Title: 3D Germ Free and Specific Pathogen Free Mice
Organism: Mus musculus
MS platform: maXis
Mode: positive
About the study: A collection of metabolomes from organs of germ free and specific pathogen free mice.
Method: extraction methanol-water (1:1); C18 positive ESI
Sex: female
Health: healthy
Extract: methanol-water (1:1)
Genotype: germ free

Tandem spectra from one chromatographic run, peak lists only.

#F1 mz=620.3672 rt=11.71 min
200.1293[78]
205.1064[52]
242.2731[52]
262.2502[69]
299.0013[48]
303.1402[55]
349.1932[57]
455.0973[46]
496.2262[46]
515.3234[46]
516.3302[61]
521.5150[49]
529.2791[48]
536.9900[49]
552.3034[69]
573.3559[68]
574.9596[68]
575.3314[51]
578.9656[56]
611.8095[54]
617.4301[55]
617.5609[58]
617.5955[55]
617.8870[52]
618.0748[55]
618.2774[57]
618.4945[52]
620.3699[100]

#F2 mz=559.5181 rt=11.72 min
148.0708[7]
154.1378[5]
158.9653[7]
249.7941[11]
252.9552[10]
262.2550[6]
267.2620[7]
267.9872[9]
280.2659[8]
292.2994[9]
336.1353[7]
343.1617[9]
384.4578[10]
392.9583[6]
399.2349[7]
399.3322[6]
457.2792[9]
488.4469[7]
489.3172[9]
512.1932[7]
513.3389[7]
515.3217[12]
515.3878[8]
516.3218[8]
517.3256[7]
533.3170[9]
557.4678[10]
559.5175[100]

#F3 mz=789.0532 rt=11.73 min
101.0984[19]
157.1250[13]
177.1287[18]
184.0742[18]
204.1259[17]
206.1371[18]
215.1716[15]
244.1709[20]
258.1603[14]
264.1777[16]
321.1380[11]
446.2912[13]
479.3429[12]
526.3074[13]
535.3434[13]
589.3831[11]
593.8119[16]
604.5556[15]
649.5116[12]
651.3722[12]
651.5349[100]
652.5416[31]
743.4575[14]
785.5134[12]
786.0328[14]
786.4948[20]
786.5996[20]
787.0170[23]

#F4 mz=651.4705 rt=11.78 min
102.0437[9]
139.0986[8]
179.1014[9]
194.1038[7]
222.1904[7]
283.2647[12]
283.3198[9]
306.8754[8]
315.1944[7]
323.2565[8]
327.3329[8]
333.1451[7]
347.1788[6]
421.2327[8]
455.5083[8]
481.2626[7]
512.7675[7]
521.5917[7]
522.4274[6]
555.8918[9]
608.3769[12]
617.2936[7]
647.9602[7]
648.4412[14]
649.2056[7]
649.4370[14]
649.4893[9]
651.4745[100]

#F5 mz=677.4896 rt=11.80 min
99.0914[19]
119.0870[10]
153.0482[12]
173.1500[10]
255.1562[16]
291.2287[12]
317.0214[13]
326.1791[9]
363.0718[13]
421.2160[8]
433.3661[13]
475.1157[13]
475.2934[11]
535.2308[8]
547.9803[9]
551.3171[11]
615.9604[9]
616.3847[9]
629.9564[9]
633.3036[8]
659.3386[9]
661.1110[16]
664.4630[13]
664.6577[9]
672.0837[9]
675.3027[9]
675.9749[18]
677.4910[100]

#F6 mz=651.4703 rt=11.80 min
82.9438[10]
184.9152[17]
215.1666[17]
222.9761[14]
266.0825[10]
282.3157[27]
330.8268[12]
336.1776[14]
343.2119[10]
349.2557[10]
364.9909[14]
397.2557[11]
472.4677[11]
497.5370[11]
525.4346[13]
537.2516[12]
549.4285[11]
574.8776[10]
577.3825[10]
581.2628[12]
588.9319[11]
633.4437[10]
634.4520[16]
647.4564[13]
648.3926[12]
648.5164[10]
649.4593[27]
651.4706[100]

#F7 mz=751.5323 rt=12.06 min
86.8746[11]
95.0878[11]
123.1209[12]
128.0595[13]
133.1069[13]
135.1186[20]
143.0867[14]
157.0908[13]
159.1128[12]
161.1329[12]
178.8942[12]
181.0970[12]
284.2964[13]
285.2390[10]
289.9009[10]
308.3121[12]
313.2778[11]
361.2732[39]
362.2865[11]
389.2994[47]
390.2749[26]
390.3237[13]
392.2918[20]
496.3016[13]
497.3098[11]
611.5097[11]
705.4976[11]
751.5360[100]

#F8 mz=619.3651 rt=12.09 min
106.0708[9]
197.0090[13]
251.0456[8]
263.2632[11]
277.2089[8]
400.2298[9]
473.2729[9]
478.3374[6]
509.5326[5]
515.3328[8]
571.4905[6]
573.3582[20]
573.3934[8]
574.3500[10]
577.3648[7]
591.3963[18]
616.5096[8]
616.5689[5]
617.4330[5]
619.3637[100]

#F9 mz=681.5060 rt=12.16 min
133.0817[9]
169.0838[6]
239.0941[7]
258.1603[7]
333.3639[6]
341.2015[13]
341.3065[8]
342.2087[7]
342.3227[7]
343.2162[8]
344.2382[8]
381.1364[6]
389.2434[7]
397.2339[16]
545.4030[8]
551.3287[8]
607.3742[10]
608.3942[7]
612.3765[10]
614.4985[7]
658.3157[9]
663.4531[11]
678.1035[7]
678.4119[7]
678.5008[8]
679.4084[27]
679.4835[10]
681.5076[100]

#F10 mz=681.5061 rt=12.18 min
115.0738[6]
136.1164[8]
139.0707[6]
147.1166[8]
179.0964[7]
185.0698[7]
215.1450[8]
240.2506[6]
256.2503[6]
325.2077[13]
327.3442[7]
341.0214[8]
341.2052[18]
342.2339[6]
343.2286[7]
399.2539[6]
400.2576[7]
475.7107[7]
495.2661[7]
546.4332[8]
551.3153[7]
641.3898[6]
653.3513[6]
673.1938[5]
675.4598[6]
677.4214[14]
678.4080[13]
681.5040[100]

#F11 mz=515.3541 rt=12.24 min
94.9255[35]
137.0619[15]
139.0777[14]
176.0607[11]
199.1155[13]
229.1934[9]
256.2646[16]
274.2775[14]
283.2583[11]
311.3107[8]
318.7835[8]
368.2879[18]
381.2909[10]
399.2360[9]
415.2856[9]
453.3858[9]
455.2416[8]
469.3069[9]
471.2934[9]
489.8092[12]
495.2350[13]
512.4711[10]
512.5071[8]
513.0878[8]
513.2319[10]
513.3278[12]
513.4127[12]
515.3541[100]

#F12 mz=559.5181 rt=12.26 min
119.1029[10]
208.1419[5]
262.3136[7]
295.3053[6]
398.3207[9]
424.3618[9]
437.9286[7]
442.3283[6]
457.2647[5]
469.3734[9]
470.9078[5]
476.8187[9]
487.3239[5]
490.4049[4]
507.0964[9]
511.6906[8]
515.1949[6]
515.3242[17]
516.3323[7]
552.8246[4]
557.3732[6]
559.5175[100]

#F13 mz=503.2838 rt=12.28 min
87.0453[11]
168.0747[23]
186.0720[16]
198.0850[12]
226.1076[13]
241.1096[16]
299.1463[11]
336.1900[9]
339.3025[12]
361.2802[11]
381.1869[15]
398.8993[10]
400.2622[11]
411.2575[13]
412.2901[15]
427.1377[11]
431.1155[12]
442.0515[16]
443.3313[9]
445.1916[11]
457.2768[15]
458.2739[25]
459.2755[12]
461.2980[11]
501.3029[13]
501.3340[29]
501.3739[10]
503.2838[100]

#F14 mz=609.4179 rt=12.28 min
216.9276[9]
237.1065[14]
255.1636[8]
261.1617[8]
282.2862[11]
283.2573[16]
299.3011[14]
307.2979[15]
310.3160[15]
323.3076[8]
370.2023[15]
417.2616[16]
439.2807[8]
440.2853[12]
441.2260[18]
442.8083[7]
443.2373[9]
457.2509[10]
520.6677[10]
530.3373[10]
537.2907[8]
564.5461[7]
589.4217[13]
599.6049[7]
606.4205[7]
607.3693[10]
607.4183[14]
609.4128[100]

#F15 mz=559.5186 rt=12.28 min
235.1394[8]
307.9743[17]
330.8426[10]
357.1885[12]
357.8914[10]
374.2253[13]
378.4286[11]
379.0089[9]
381.4276[10]
386.8313[14]
424.2708[9]
434.2871[9]
441.0490[14]
457.2977[17]
458.2632[10]
469.4973[9]
480.2007[10]
496.3824[8]
515.3108[20]
516.3134[11]
516.4308[13]
552.1692[12]
553.4732[8]
555.4297[8]
557.4382[8]
557.5165[16]
559.5184[100]

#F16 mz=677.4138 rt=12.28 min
123.0440[15]
131.0395[18]
131.0668[9]
131.0873[10]
157.0836[13]
186.1235[19]
261.1649[12]
267.2620[14]
298.1570[12]
311.1921[11]
313.1976[16]
337.1602[10]
341.2018[8]
341.3047[12]
397.2336[13]
417.2169[16]
427.0591[9]
451.2222[13]
452.3165[9]
493.0354[14]
545.4402[12]
607.3840[13]
631.4266[12]
663.4582[20]
675.3783[9]
675.4506[16]
675.5046[10]
677.4087[100]

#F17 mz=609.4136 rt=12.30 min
123.0457[8]
184.0728[6]
209.0823[7]
268.1878[7]
280.2713[7]
299.3204[6]
313.1751[7]
325.3323[8]
327.3309[6]
341.2371[6]
369.2123[14]
370.2143[6]
400.9886[7]
417.4587[8]
419.2680[6]
464.8593[7]
529.0494[6]
537.2653[6]
549.3817[6]
559.4495[8]
565.5612[9]
581.4447[6]
599.0280[9]
605.3695[11]
605.9419[8]
607.3787[8]
607.5194[7]
609.4130[100]

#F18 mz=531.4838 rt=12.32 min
137.0570[12]
226.9684[14]
237.0443[5]
242.2943[9]
275.1995[11]
315.8262[5]
323.8139[8]
336.7647[8]
337.2975[6]
343.2598[6]
375.9639[6]
395.0084[8]
399.2272[7]
402.3592[8]
414.2807[9]
424.8056[6]
441.1599[7]
464.2681[5]
478.8232[10]
483.2309[8]
485.2912[11]
485.9921[5]
504.3038[10]
507.8589[10]
529.3010[8]
529.4016[9]
529.4647[7]
531.4850[100]

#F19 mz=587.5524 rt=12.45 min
90.9743[11]
115.9674[14]
284.2843[12]
291.2272[11]
293.0381[10]
303.1555[14]
342.3677[13]
347.0030[7]
415.2672[10]
417.2951[11]
438.0162[10]
441.3173[7]
457.3329[11]
466.2049[8]
487.4608[7]
526.3908[10]
531.5112[10]
543.3590[6]
550.4250[10]
564.5569[8]
573.6238[5]
580.3947[7]
585.0637[13]
585.2704[8]
585.3041[9]
585.3810[7]
585.5233[13]
587.5469[100]

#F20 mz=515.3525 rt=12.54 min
135.0792[10]
137.1502[11]
220.1712[11]
228.2371[9]
245.2212[10]
256.2690[9]
257.0046[13]
259.1154[11]
261.7555[11]
305.0882[10]
333.2758[8]
353.2797[12]
354.8095[11]
357.2475[7]
363.8528[11]
371.1618[7]
382.7941[10]
383.1754[11]
399.2236[8]
408.2745[10]
427.3048[11]
449.2889[10]
473.4581[11]
489.7862[10]
510.8967[11]
513.3709[8]
513.4398[10]
515.3546[100]

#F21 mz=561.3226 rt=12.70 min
247.1955[14]
255.0992[9]
262.2413[8]
267.2578[8]
282.2685[11]
312.3528[8]
327.3400[8]
416.2173[8]
421.6693[8]
447.6850[8]
457.2664[8]
469.2975[11]
494.9955[13]
513.3753[10]
515.3087[14]
515.3157[11]
516.3072[8]
516.3523[9]
517.3375[9]
537.6484[11]
540.6254[8]
552.9944[8]
558.8860[11]
559.3782[65]
559.4543[9]
559.4680[9]
559.5134[87]
561.3214[100]

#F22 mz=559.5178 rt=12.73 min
145.0795[8]
189.7782[10]
225.1136[9]
269.9859[5]
279.2189[7]
283.1689[9]
284.9680[6]
333.9416[6]
369.1975[7]
370.7881[8]
379.2007[7]
398.7568[5]
411.2337[5]
422.2428[5]
443.4155[7]
466.3373[9]
504.5118[6]
505.9416[10]
513.8552[10]
518.2670[7]
531.4326[8]
556.4615[7]
556.5142[9]
557.3481[6]
557.4497[23]
559.5188[100]

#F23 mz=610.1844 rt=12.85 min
147.0661[14]
148.1552[14]
149.0427[33]
167.0541[34]
177.1147[15]
221.0846[56]
221.7406[14]
239.0924[59]
240.0945[19]
266.9966[21]
281.0476[22]
282.2823[14]
285.0099[39]
287.0048[16]
299.0640[60]
344.9839[20]
355.0692[100]
356.0726[40]
357.0660[18]
359.0462[15]
400.9786[45]
401.0030[16]
415.0392[21]
415.1315[20]
416.0354[16]
418.9975[17]
419.0779[14]
491.0635[20]

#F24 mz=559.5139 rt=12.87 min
87.0452[35]
123.0482[24]
139.0706[25]
202.2215[24]
225.1666[26]
258.1055[29]
262.2492[35]
262.2932[24]
280.2587[20]
285.1316[27]
340.1482[20]
355.0046[20]
445.2830[22]
457.2755[20]
473.2727[18]
486.7297[33]
514.8229[22]
515.3187[60]
516.3123[74]
517.7994[18]
519.0034[18]
533.5272[22]
554.6653[20]
555.4708[25]
557.2995[23]
557.3605[31]
557.4833[33]
559.5175[100]

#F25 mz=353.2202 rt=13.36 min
80.9449[8]
113.9655[10]
115.9605[7]
124.0888[15]
148.0894[19]
149.0895[10]
154.9159[11]
164.9323[13]
184.0814[11]
187.0002[8]
191.0917[9]
230.1387[100]
230.1847[14]
230.8819[6]
231.1430[10]
231.1749[10]
232.8160[9]
247.1303[9]
255.9099[8]
263.8376[13]
266.8880[11]
269.0715[9]
272.1486[13]
288.8765[9]
292.2650[14]
293.1390[11]
328.0135[12]

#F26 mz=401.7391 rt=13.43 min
123.0150[15]
139.9910[13]
156.8865[13]
163.0187[12]
184.9885[14]
201.0471[13]
209.8162[15]
210.9753[12]
215.9970[12]
234.7853[11]
246.0809[13]
249.0795[12]
249.9788[12]
250.9288[20]
252.8502[12]
252.9735[14]
273.8858[12]
289.3393[18]
314.2108[12]
321.2109[20]
339.2149[28]
357.2306[12]
367.1916[100]
368.1999[16]
369.1923[14]
385.2134[14]
387.2213[12]
387.8200[17]

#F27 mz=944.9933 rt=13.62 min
146.0695[50]
211.9725[59]
213.0882[57]
231.1715[66]
248.8973[80]
250.9256[50]
263.0242[60]
264.8844[51]
279.9722[67]
290.9203[77]
294.9076[65]
296.9063[53]
327.0704[63]
346.9677[57]
401.8015[83]
444.8212[100]
469.2029[65]
546.8925[63]
630.0618[53]
640.7849[51]
651.3245[74]
653.9449[68]
753.1124[56]
763.0626[68]
803.6290[56]
826.1849[63]
830.8538[63]
944.9850[95]
